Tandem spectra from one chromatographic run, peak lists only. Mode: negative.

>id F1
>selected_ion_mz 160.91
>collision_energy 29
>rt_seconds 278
161.07 28
142.90 20
133.00 48
132.30 14
130.92 100
124.84 5
116.81 90
115.85 12
114.87 17
112.77 36
102.88 4
100.72 37
98.85 10
96.80 27
88.90 40
86.75 6
84.80 11
82.77 8
80.69 5
72.78 40
70.72 5
58.78 19

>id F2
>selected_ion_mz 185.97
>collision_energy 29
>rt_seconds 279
186.12 14
167.91 51
166.97 100
165.91 40
155.00 14
154.04 9
149.03 7
147.81 36
146.84 32
145.81 8
141.02 22
134.79 8
124.97 22
123.96 37
122.93 13
121.82 20
116.85 10
115.95 16
92.81 25
91.65 25
90.75 20
89.75 13

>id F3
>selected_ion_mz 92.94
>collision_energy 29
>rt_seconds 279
92.76 100
90.10 1

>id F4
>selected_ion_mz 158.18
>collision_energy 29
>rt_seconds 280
158.01 100
138.88 1
129.00 1
114.84 2
114.00 1

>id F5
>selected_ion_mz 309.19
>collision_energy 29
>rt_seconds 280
292.31 4
291.28 100
290.39 3
211.04 14

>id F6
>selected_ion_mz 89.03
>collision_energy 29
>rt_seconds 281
88.80 100
70.98 1
60.90 1

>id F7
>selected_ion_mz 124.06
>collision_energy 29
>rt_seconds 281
123.79 100
109.03 5
105.96 9
104.91 37
103.93 10
96.90 7
93.06 4
91.82 17
90.76 17
82.93 2
79.72 76
79.04 37
61.84 84
59.78 6

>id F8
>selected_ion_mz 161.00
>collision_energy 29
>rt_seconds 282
160.79 19
142.90 25
142.25 5
132.60 65
130.83 100
124.76 8
116.94 93
116.31 16
114.88 19
112.88 50
102.72 10
100.94 44
98.72 17
96.83 39
88.85 40
86.87 10
84.81 17
82.83 16
80.70 8
72.86 38
70.80 8
58.74 19

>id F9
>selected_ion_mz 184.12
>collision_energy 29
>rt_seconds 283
165.89 100
164.95 62
163.81 13
154.98 15
147.92 8
146.97 26
145.87 25
140.95 22
139.89 17
138.99 27
132.94 18
123.85 17
122.65 21
121.75 12
120.74 30
119.65 9
115.86 10
110.68 11
91.86 14
90.87 15
89.90 18
88.81 42

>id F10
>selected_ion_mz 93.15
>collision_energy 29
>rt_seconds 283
74.02 66
73.03 100
71.90 7

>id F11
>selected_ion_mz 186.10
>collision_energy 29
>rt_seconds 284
186.03 5
168.98 6
168.00 17
166.87 30
165.77 13
154.90 5
148.99 3
147.96 16
147.08 16
145.97 2
140.92 100
134.97 3
124.93 11
123.93 10
122.98 5
121.92 3
116.96 3
115.97 5
92.89 5
91.98 9
90.81 6
89.89 4

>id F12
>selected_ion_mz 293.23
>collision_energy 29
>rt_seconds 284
235.97 100
221.19 38

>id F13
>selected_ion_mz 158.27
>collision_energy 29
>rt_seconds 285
158.08 100
140.91 1
139.07 1
114.96 4
112.89 1
111.86 1

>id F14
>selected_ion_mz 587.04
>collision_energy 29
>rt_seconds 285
293.18 100
236.09 38
221.19 19

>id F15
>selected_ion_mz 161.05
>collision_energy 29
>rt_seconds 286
160.84 32
142.85 34
132.78 78
130.83 100
129.81 8
124.87 5
116.77 86
114.69 12
112.77 48
102.70 5
100.84 29
98.96 16
96.90 30
88.81 44
86.82 5
84.89 15
82.84 19
80.79 4
74.72 3
72.87 32
70.90 9
58.79 17

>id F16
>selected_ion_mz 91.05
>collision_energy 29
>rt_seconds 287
90.79 100
88.87 1

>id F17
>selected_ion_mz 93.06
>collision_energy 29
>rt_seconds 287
92.77 100
73.92 1

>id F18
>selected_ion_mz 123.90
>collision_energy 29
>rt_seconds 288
123.93 86
105.98 7
104.82 32
103.79 12
96.03 3
92.79 8
91.63 8
90.78 27
79.87 59
79.14 35
61.70 100
59.81 9

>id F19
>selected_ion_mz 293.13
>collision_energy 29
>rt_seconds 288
250.24 4
249.05 33
235.99 100
220.99 41
194.16 3
193.03 35

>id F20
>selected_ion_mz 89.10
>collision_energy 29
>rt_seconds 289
88.75 100
75.87 1

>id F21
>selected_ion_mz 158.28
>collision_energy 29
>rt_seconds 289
158.01 100
128.93 1
114.85 5
111.88 1

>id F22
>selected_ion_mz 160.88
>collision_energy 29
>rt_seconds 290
160.90 35
142.91 22
132.81 72
130.87 100
129.20 4
124.95 7
116.78 71
115.86 4
114.76 13
112.98 39
102.75 7
100.71 36
98.79 11
96.86 27
88.73 40
86.84 5
84.88 20
82.82 8
80.64 7
72.84 27
70.77 9
58.84 17

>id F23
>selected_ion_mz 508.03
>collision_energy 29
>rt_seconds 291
391.01 10
389.92 100
389.28 5
346.09 12

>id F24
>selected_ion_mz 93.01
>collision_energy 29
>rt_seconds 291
92.80 100

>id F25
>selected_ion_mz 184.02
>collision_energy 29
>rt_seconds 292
170.66 11
165.97 100
164.93 91
154.84 12
152.92 19
152.02 13
147.89 17
146.88 21
145.88 40
144.83 14
141.01 17
139.84 16
138.99 39
132.87 11
124.01 13
120.86 31
115.91 17
114.77 15
92.89 12
90.74 12
89.78 13
88.83 62

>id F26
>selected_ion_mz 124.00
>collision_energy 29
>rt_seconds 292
123.97 74
104.80 28
103.85 11
97.00 3
91.86 7
90.67 16
79.62 48
78.30 8
61.72 100
60.82 4

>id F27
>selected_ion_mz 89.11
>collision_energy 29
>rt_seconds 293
88.78 100
60.92 1

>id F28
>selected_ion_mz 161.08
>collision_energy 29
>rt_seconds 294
160.95 23
142.88 30
140.82 5
134.00 4
132.75 80
130.91 100
128.89 4
124.73 8
116.84 65
115.75 8
114.73 13
112.73 29
102.68 4
100.73 37
98.91 13
96.79 25
88.80 41
84.69 17
82.82 10
72.77 26
70.91 4
58.74 14

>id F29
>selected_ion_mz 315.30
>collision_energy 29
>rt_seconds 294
307.09 5
301.86 7
299.27 7
297.28 63
296.10 100
294.23 50
287.34 5
283.11 6
278.18 16
277.07 4
275.00 6
271.19 10
269.35 4
253.12 7
252.16 9
217.17 8
207.13 5
175.09 5
170.10 5
160.80 10
157.13 7
117.89 4

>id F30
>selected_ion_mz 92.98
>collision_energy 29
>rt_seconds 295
92.82 100
73.90 1
60.91 1

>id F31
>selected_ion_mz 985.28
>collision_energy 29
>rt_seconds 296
967.47 4
966.85 9
965.80 19
962.49 5
954.07 5
952.62 8
948.61 4
945.66 8
941.25 54
940.28 100
923.88 11
923.25 32
921.49 10
898.14 16
897.17 7
884.44 4
873.33 7
848.45 3
810.74 10
802.97 13
562.33 6
549.19 5

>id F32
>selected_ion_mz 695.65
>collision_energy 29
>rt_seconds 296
686.52 26
677.55 23
676.92 26
663.28 29
651.75 20
650.90 100
645.71 19
639.57 16
632.96 57
621.66 20
620.08 24
598.59 18
566.24 19
564.67 31
533.52 23
425.62 18
415.15 34
383.20 41
363.56 35
348.61 27
298.15 22
273.12 25

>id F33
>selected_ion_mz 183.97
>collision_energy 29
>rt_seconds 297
165.85 100
164.93 68
164.00 9
154.92 12
153.83 11
146.95 25
145.86 26
144.93 10
141.00 10
139.92 17
138.86 31
132.84 11
123.93 19
122.82 9
122.04 14
120.75 17
119.86 16
115.98 13
91.83 14
90.88 13
89.82 9
88.94 52

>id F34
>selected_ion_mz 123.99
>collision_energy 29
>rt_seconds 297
123.77 100
104.91 13
104.17 6
96.63 6
93.14 7
91.81 9
90.91 18
79.53 66
78.65 4
61.80 92
59.85 7

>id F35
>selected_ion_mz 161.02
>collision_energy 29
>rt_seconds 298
160.98 29
142.85 23
140.96 5
132.98 51
132.35 39
130.90 100
129.94 9
116.73 88
114.80 12
112.82 27
102.91 9
100.91 36
98.75 6
96.86 35
88.82 43
86.82 10
84.88 17
82.73 18
80.74 6
72.74 31
70.69 10
58.83 22

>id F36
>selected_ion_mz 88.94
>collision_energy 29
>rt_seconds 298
88.75 100
87.78 14

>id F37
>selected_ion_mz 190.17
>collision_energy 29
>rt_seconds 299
190.15 100
189.18 10

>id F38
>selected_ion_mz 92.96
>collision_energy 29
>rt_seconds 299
92.75 100
61.97 1

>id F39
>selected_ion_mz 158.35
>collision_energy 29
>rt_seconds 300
158.09 100
140.98 1
138.94 1
129.00 2
114.83 8
112.97 1

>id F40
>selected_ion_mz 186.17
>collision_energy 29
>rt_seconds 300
185.99 16
168.00 70
166.89 100
165.84 56
154.96 16
148.98 17
147.96 63
147.00 65
145.79 15
140.87 31
140.18 13
124.96 50
123.94 80
122.87 22
121.94 18
116.89 19
115.87 21
110.56 18
92.79 32
91.80 34
90.84 28
89.83 19

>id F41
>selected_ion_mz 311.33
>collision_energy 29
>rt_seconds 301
294.12 18
293.18 100
292.15 39
291.34 3
276.06 5
275.16 38
270.27 4
269.22 17
267.20 6
266.18 4
214.18 3
213.10 17
202.05 3
201.15 45
197.10 3
194.03 3
185.09 10
182.99 7
171.97 12
170.99 90
155.99 3
154.98 9

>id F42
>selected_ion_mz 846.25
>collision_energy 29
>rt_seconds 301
784.53 99
769.66 9
726.52 21
725.56 100
699.66 44
698.89 4
446.94 2

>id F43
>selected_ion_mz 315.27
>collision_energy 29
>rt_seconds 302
313.14 5
298.35 11
297.29 49
296.31 100
295.34 12
294.07 9
287.21 32
278.36 6
272.20 7
271.28 57
270.29 10
269.34 32
253.18 9
231.22 10
200.29 5
196.13 6
187.16 8
185.17 4
184.15 8
172.20 4
168.98 7
160.88 22

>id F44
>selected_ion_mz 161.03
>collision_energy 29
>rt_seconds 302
160.96 29
142.88 23
132.99 52
132.33 13
130.90 100
128.81 9
124.78 7
116.88 53
116.12 10
114.94 23
112.87 28
102.93 5
100.91 37
98.95 10
96.79 40
88.78 29
86.90 8
84.83 16
82.75 17
80.93 8
72.88 33
58.84 12

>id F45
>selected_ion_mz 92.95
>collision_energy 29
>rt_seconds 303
92.72 100
73.96 1
61.95 1
60.94 1

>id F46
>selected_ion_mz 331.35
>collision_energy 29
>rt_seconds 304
331.27 28
314.29 22
313.31 100

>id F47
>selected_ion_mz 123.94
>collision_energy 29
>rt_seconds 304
123.87 65
108.91 2
105.92 4
104.86 26
103.90 6
96.96 4
91.73 5
90.83 28
79.60 76
61.63 100
59.70 6

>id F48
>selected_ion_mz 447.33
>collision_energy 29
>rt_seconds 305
447.18 100
433.17 1
432.11 3
431.11 1
418.21 6
417.05 22
411.09 1
388.22 1
348.22 2
347.12 8
268.08 1
267.13 2
240.84 2
179.03 3
158.77 5
152.87 1
148.91 9

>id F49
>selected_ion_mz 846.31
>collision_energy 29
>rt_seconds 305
784.61 91
769.51 16
726.58 25
725.62 100
699.57 43
449.25 4
448.35 3
447.33 7

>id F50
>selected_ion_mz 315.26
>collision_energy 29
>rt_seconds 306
313.31 6
298.26 29
297.18 100
296.09 99
287.36 3
279.37 3
278.23 6
272.23 12
271.10 17
270.21 12
269.16 16
268.15 2
217.25 4
204.99 2
202.09 3
201.06 3
187.09 4
186.03 4
185.01 5
172.99 3
171.01 6
157.15 3

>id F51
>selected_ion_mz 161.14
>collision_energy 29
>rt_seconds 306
160.93 19
142.91 20
132.78 52
132.17 20
130.94 100
116.85 62
116.16 9
114.89 14
112.94 24
102.85 5
100.84 40
98.81 8
96.73 44
88.81 43
86.90 9
84.83 23
82.79 17
80.73 4
74.97 3
72.79 33
70.77 6
58.84 18

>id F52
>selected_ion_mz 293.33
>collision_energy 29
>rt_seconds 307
275.23 100
236.15 3
186.05 3
185.03 8
170.99 25

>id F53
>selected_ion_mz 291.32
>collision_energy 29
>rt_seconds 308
289.24 5
275.27 4
274.28 11
273.08 53
248.23 4
247.10 25
245.09 2
209.11 7
198.95 2
197.08 12
193.12 5
186.06 9
185.02 100
170.94 11
146.91 2
141.03 4
127.04 3
124.91 6

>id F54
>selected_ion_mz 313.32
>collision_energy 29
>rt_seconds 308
296.18 24
295.12 100
293.28 7
278.31 5
277.24 21
270.19 7
269.15 30
268.46 5
267.28 5
251.19 8
249.24 3
202.01 2
201.09 20
186.99 3
185.05 2
172.98 3
171.00 27
156.96 5
155.00 4
148.99 2
141.04 4

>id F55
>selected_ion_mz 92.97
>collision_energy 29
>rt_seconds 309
92.77 100
91.87 4

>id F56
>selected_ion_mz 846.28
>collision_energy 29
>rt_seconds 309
784.67 96
770.82 2
769.79 13
769.09 5
726.55 22
725.59 100
699.56 44

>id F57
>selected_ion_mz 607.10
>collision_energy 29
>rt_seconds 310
565.14 32
564.46 2
547.10 17
537.14 73
523.02 100
519.06 14
518.38 2
505.10 4
481.10 2
477.09 4
462.96 5
453.16 4
435.03 4

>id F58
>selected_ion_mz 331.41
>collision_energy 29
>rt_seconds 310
331.33 28
314.25 24
313.24 100

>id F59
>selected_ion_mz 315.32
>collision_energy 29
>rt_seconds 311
313.26 4
311.14 4
298.23 20
297.15 100
296.14 6
295.23 6
285.19 4
279.21 7
271.14 7
269.14 3
170.94 7
154.93 3
141.00 2

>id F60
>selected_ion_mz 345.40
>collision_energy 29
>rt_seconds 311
332.37 7
331.36 33
327.28 3
314.30 23
313.21 100

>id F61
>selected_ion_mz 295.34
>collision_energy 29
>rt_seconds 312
295.21 2
278.17 17
277.10 100
251.12 4
210.15 2
194.97 5
186.06 4
185.08 4
179.02 3
172.11 6
170.97 73

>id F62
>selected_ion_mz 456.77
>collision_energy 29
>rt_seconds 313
439.41 39
437.85 35
437.25 44
423.51 18
421.35 24
413.29 76
412.03 100
395.49 46
393.49 62
388.05 23
341.04 25
331.14 16
313.17 42
312.20 19
287.23 16
285.40 23
272.03 30
257.19 26
242.14 39
208.77 19
186.91 24
158.97 30

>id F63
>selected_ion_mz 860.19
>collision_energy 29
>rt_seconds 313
798.69 6
796.71 2
784.55 97
770.78 2
769.48 10
726.47 12
725.51 100
699.47 31

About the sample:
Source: Nicotiana tabacum
Strain: White Burley
Method: LC-MS negative ion mode, Thermo LTQ
Material: leaf
Study: M-CMV infected Nicotiana tabacum
